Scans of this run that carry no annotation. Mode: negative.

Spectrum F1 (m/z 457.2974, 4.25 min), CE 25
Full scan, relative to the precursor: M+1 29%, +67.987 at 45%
strong (>30%): 99.925 115.920 116.928 172.954 174.955 283.265
medium (5-30%): 83.049 99.007 100.925 100.932 110.944 117.935 118.935 171.946 304.913 425.135

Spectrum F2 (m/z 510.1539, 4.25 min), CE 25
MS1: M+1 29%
strong (>30%): 226.868 313.302 386.177 398.176 442.164
medium (5-30%): 112.984 115.920 144.923 187.942 197.224 231.934 286.868 301.220 305.915 311.298 312.299 397.169 429.159

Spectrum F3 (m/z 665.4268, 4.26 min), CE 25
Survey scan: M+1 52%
strong (>30%): 255.232 283.264 301.214 461.220
medium (5-30%): 174.955 253.219 281.249 301.249 597.274

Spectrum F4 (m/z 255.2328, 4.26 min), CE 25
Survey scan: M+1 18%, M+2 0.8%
strong (>30%): 255.233
weak (<5%): 254.956 255.168 255.297

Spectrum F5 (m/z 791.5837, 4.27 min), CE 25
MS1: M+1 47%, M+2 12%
strong (>30%): 283.264
medium (5-30%): 284.267 723.597 791.585

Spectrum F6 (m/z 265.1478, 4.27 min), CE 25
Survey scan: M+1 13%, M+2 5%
strong (>30%): 265.148
medium (5-30%): 96.959

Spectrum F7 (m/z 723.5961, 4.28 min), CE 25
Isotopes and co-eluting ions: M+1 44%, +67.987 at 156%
strong (>30%): 283.264
weak (<5%): 284.267

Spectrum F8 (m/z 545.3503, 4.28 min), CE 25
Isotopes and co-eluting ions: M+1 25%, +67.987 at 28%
strong (>30%): 283.263 545.352
medium (5-30%): 113.023 117.035 143.035 157.030 169.030 187.041 201.057 261.081 334.231 425.309 455.322 485.331
weak (<5%): 197.965

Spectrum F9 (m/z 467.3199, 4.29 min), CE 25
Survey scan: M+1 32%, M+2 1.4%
strong (>30%): 467.319
weak (<5%): 96.959 439.196

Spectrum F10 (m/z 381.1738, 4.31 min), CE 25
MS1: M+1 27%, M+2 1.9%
strong (>30%): 381.174
medium (5-30%): 99.925 115.920 116.928
weak (<5%): 100.933 337.184 351.164 369.173 377.142

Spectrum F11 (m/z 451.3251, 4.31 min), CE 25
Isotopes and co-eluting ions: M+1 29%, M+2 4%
strong (>30%): 451.325
weak (<5%): 112.828

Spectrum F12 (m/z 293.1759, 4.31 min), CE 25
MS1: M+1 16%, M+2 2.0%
strong (>30%): 221.154 236.105 293.178
medium (5-30%): 193.159 220.146
weak (<5%): 96.959 249.186

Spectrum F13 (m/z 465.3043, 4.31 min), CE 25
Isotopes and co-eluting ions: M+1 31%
strong (>30%): 465.303
medium (5-30%): 96.959

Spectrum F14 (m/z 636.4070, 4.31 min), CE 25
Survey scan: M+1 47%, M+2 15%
strong (>30%): 355.158 381.174
medium (5-30%): 116.927
weak (<5%): 99.925 112.984 115.920

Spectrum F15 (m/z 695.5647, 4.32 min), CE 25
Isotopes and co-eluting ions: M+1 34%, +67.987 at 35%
strong (>30%): 255.233 283.264 695.566
medium (5-30%): 281.248 282.252
weak (<5%): 174.956 228.040 256.232 284.265 301.215

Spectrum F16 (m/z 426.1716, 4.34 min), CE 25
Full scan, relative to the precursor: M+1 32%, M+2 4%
strong (>30%): 99.925 115.920 381.174
medium (5-30%): 100.933 116.928 144.923
weak (<5%): 164.071 338.201 382.190

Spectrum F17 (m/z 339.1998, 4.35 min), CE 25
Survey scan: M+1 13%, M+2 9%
strong (>30%): 339.200
weak (<5%): 75.008 75.974 101.024 114.938 144.889 157.847 158.928 246.038 281.248 301.221

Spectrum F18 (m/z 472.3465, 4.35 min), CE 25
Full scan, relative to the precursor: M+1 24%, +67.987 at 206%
strong (>30%): 472.346
weak (<5%): 110.944 118.084 197.238 229.161 278.881 298.770 383.188 405.949 427.180

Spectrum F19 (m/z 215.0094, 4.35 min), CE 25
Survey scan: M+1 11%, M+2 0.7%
strong (>30%): 215.009
weak (<5%): 214.971 215.048 215.058 215.127

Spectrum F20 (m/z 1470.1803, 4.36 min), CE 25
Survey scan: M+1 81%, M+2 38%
strong (>30%): 283.264 723.596
medium (5-30%): 284.268 722.599 724.598

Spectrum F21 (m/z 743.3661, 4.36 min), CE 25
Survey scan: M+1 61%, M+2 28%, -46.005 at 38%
strong (>30%): 159.084
medium (5-30%): 301.222
weak (<5%): 283.263

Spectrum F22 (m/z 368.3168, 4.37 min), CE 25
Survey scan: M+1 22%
strong (>30%): 368.319
medium (5-30%): 102.055 130.087
weak (<5%): 168.031 187.942 252.261 262.930 301.211 301.242 324.298 338.274

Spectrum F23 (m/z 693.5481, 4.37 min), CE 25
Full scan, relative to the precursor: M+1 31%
strong (>30%): 281.248
medium (5-30%): 301.226
weak (<5%): 110.933 144.894 693.555

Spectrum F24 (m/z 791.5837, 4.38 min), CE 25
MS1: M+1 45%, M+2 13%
strong (>30%): 283.264 723.596
weak (<5%): 284.268 791.587

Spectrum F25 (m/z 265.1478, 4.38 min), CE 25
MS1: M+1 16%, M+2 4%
strong (>30%): 265.148
medium (5-30%): 96.959

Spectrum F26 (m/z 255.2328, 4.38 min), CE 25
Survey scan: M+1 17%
strong (>30%): 255.233
weak (<5%): 186.929

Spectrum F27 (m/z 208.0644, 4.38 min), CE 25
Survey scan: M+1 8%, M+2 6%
strong (>30%): 208.064
weak (<5%): 79.956 103.919 163.986 164.108

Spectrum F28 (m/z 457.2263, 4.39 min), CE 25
strong (>30%): 115.920
medium (5-30%): 99.925 100.933 116.928 172.954 425.139 457.226
weak (<5%): 174.955 283.263

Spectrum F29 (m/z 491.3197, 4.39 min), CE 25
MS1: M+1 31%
strong (>30%): 491.320
medium (5-30%): 96.959
weak (<5%): 77.897 135.922 262.073 301.219

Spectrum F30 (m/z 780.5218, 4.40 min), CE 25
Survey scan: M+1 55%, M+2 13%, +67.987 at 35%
strong (>30%): 780.522
medium (5-30%): 99.925 157.967 283.264 707.494
weak (<5%): 115.920 116.927 159.893 211.977 383.189 386.213 412.227 424.228 436.227 440.223 442.239 466.240 496.251

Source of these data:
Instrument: Thermo Q Exactive Plus Orbitrap
Preparation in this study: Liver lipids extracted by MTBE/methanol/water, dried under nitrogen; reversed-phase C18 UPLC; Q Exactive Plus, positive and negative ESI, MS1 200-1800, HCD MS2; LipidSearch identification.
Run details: method: negative mode, reversed phase C18; run type: pooled QC; material: Liver; chromatography: Reversed phase; ACQUITY UPLC CSH C18 (100 x 2.1mm,1.7um)
Study: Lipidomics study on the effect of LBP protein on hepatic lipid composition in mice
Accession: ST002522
